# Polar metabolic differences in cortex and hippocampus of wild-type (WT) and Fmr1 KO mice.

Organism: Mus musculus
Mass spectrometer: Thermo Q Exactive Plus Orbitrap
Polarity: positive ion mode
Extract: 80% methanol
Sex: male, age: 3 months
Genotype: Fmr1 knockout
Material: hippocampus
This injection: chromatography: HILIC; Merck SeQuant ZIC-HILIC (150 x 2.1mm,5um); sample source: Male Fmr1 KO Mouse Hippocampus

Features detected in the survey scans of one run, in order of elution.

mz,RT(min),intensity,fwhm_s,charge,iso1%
329.195,1.81,1.6e5,7,-,-
207.174,1.81,1.5e5,10,-,-
700.248,1.81,1.5e5,6,-,-
259.190,1.81,1.3e5,14,-,-
163.112,1.83,9.6e5,20,-,-
118.065,1.83,7.4e5,25,-,-
235.133,1.83,6.9e5,20,-,-
254.211,1.83,6.6e5,13,-,-
171.102,1.83,6.2e5,30,-,-
149.060,1.83,5.9e5,14,-,-
99.081,1.83,5.2e5,18,-,-
211.133,1.83,5.2e5,23,-,-
135.117,1.83,4.9e5,30,-,-
320.207,1.83,4.8e5,16,-,-
209.154,1.83,4.6e5,21,-,-
454.292,1.83,4.3e5,24,-,-
193.122,1.83,4.0e5,25,-,-
762.595,1.83,4.0e5,35,1,45
239.164,1.83,3.9e5,24,-,-
896.769,1.83,3.8e5,45,-,-
267.159,1.83,3.6e5,23,-,-
601.334,1.83,3.3e5,31,-,-
193.159,1.83,2.9e5,21,-,-
309.206,1.83,2.7e5,27,-,-
95.049,1.83,2.1e5,23,-,-
274.237,1.83,1.9e5,18,-,-
483.327,1.83,1.9e5,25,-,-
257.138,1.83,1.8e5,14,-,-
241.179,1.83,1.8e5,14,-,-
215.143,1.83,1.4e5,10,-,-
111.081,1.86,1.1e6,23,-,-
331.204,1.86,1.0e6,13,1,31
205.122,1.86,9.9e5,11,-,-
141.091,1.86,8.4e5,21,-,-
99.044,1.86,8.4e5,21,-,-
101.060,1.86,7.5e5,20,-,-
153.091,1.86,7.0e5,24,-,-
179.107,1.86,5.8e5,24,-,-
494.324,1.86,5.4e5,23,-,-
177.127,1.86,5.1e5,20,-,-
